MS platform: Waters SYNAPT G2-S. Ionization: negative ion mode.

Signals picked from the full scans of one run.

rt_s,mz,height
299,503.157,2.2e2
300,353.033,2.5e3
300,268.155,1.9e3
300,215.107,1.8e3
300,385.185,1.3e3
300,381.228,1.2e3
300,441.176,8.8e2
300,246.077,4.6e2
300,455.191,3.3e2
300,759.249,2.6e2
301,245.118,8.3e2
301,695.170,3.7e2
301,268.059,2.8e2
301,376.140,2.7e2
301,505.087,2.4e2
301,218.081,2.4e2
302,409.147,1.1e3
302,227.107,8.8e2
302,393.156,6.2e2
302,483.103,6.1e2
302,269.140,5.3e2
302,359.169,5.0e2
302,285.136,3.0e2
302,332.116,2.9e2
303,284.149,2.7e3
303,347.186,1.1e3
303,197.081,6.5e2
303,286.166,5.6e2
303,276.087,3.3e2
303,474.082,3.2e2
303,251.128,2.3e2
304,256.155,3.9e3
304,323.136,1.2e3
304,324.140,7.2e2
304,425.143,4.8e2
304,457.077,4.5e2
304,373.095,4.1e2
304,273.169,3.7e2
304,219.063,3.5e2
304,257.139,2.7e2
304,407.191,2.6e2
304,270.171,2.2e2
305,288.181,1.1e3
305,320.152,8.0e2
305,387.110,7.3e2
305,525.271,6.0e2
305,262.108,3.9e2
305,315.178,2.2e2
306,379.142,2.1e3
306,347.207,7.3e2
306,553.194,5.3e2
306,461.072,4.5e2
306,431.229,3.8e2
306,236.092,3.5e2
306,382.014,3.4e2
306,225.113,2.9e2
306,375.014,2.8e2
306,198.112,2.6e2
307,306.134,5.7e2
307,201.112,5.6e2
307,381.153,4.5e2
307,425.178,3.2e2
307,583.259,2.4e2
308,265.144,8.9e2
308,279.081,5.4e2
308,629.268,5.0e2
308,381.150,3.3e2
308,439.159,3.0e2
308,223.100,2.6e2
309,451.158,1.3e3
309,361.185,1.0e3
309,287.056,4.4e2
309,305.062,3.9e2
309,289.165,3.8e2
309,357.154,2.8e2
309,442.118,2.7e2
309,206.082,2.2e2
311,199.097,2.0e3
311,448.218,1.4e3
311,221.079,1.0e3
311,240.124,9.1e2
311,193.035,8.3e2
311,271.115,5.7e2
311,513.131,3.4e2
312,452.195,3.5e3
312,337.035,4.6e2
312,411.201,4.2e2
312,267.123,4.0e2
312,370.984,3.4e2
312,243.161,3.2e2
312,608.131,2.7e2
313,483.176,2.3e3
313,391.197,1.3e3
313,443.192,1.2e3
313,320.153,1.0e3
313,270.048,6.1e2
313,440.169,4.8e2
313,395.175,4.5e2
313,157.088,2.9e2
313,295.155,2.8e2
313,230.139,2.4e2
314,196.097,6.1e2
314,411.165,4.0e2
314,271.060,3.0e2
314,389.180,3.0e2
314,146.960,2.8e2
314,459.184,2.5e2
314,371.170,2.4e2
314,443.153,2.3e2
315,284.149,4.0e3
315,381.013,1.8e3
315,399.165,3.2e2
315,431.188,2.5e2
315,457.156,2.4e2
315,458.164,2.4e2
315,367.010,2.4e2
315,411.978,2.2e2
316,355.139,1.8e3
316,475.088,7.5e2
316,269.139,5.4e2
316,435.222,4.9e2
316,558.316,4.0e2
316,313.164,2.6e2
317,269.045,3.6e3
317,334.130,7.0e2
317,130.966,6.2e2
317,429.211,5.7e2
317,857.183,2.2e2
318,270.134,1.2e3
318,256.155,1.1e3
318,245.139,9.5e2
318,282.133,8.9e2
318,373.186,8.6e2
318,402.995,6.6e2
318,429.175,4.3e2
318,577.252,2.4e2
319,339.107,1.0e3
319,459.222,7.4e2
319,495.127,6.8e2
319,145.930,3.0e2
320,266.139,1.8e3
320,259.097,7.8e2
320,263.128,7.5e2
321,254.101,1.0e3
321,316.070,6.4e2
321,204.980,5.1e2
321,432.224,2.7e2
323,433.114,1.6e3
323,456.157,1.3e3
323,142.124,7.6e2
323,463.255,4.2e2
324,299.055,1.8e3
325,273.077,1.8e3
325,471.090,9.8e2
325,297.039,9.6e2
325,191.143,9.6e2
325,267.123,8.3e2
325,475.124,3.3e2
325,171.102,2.9e2
325,383.009,2.2e2
326,447.129,5.4e2
326,827.170,3.3e2
326,495.054,3.2e2
327,201.112,2.4e3
327,473.073,1.6e3
327,283.050,1.2e3
327,375.180,8.9e2
327,237.053,8.1e2
327,461.143,6.2e2
327,443.166,5.7e2
327,289.068,5.1e2
327,265.106,3.0e2
327,382.019,2.9e2
328,280.118,9.5e2
328,495.127,7.8e2
328,401.180,6.1e2
328,417.213,5.1e2
328,137.097,4.6e2
329,410.127,4.2e3
329,149.024,9.5e2
329,175.025,8.6e2
329,377.181,7.1e2
329,261.112,2.3e2
330,527.083,1.0e3
330,379.215,6.3e2
330,219.104,3.3e2
330,285.170,3.2e2
330,272.149,3.1e2
330,362.146,3.0e2
330,362.163,2.8e2
330,218.997,2.2e2
331,273.170,5.3e2
331,357.006,2.6e2
331,330.136,2.3e2
332,243.123,1.2e3
332,268.155,4.5e2
332,544.048,4.5e2
332,565.028,4.0e2
332,251.129,3.3e2
332,290.106,3.2e2
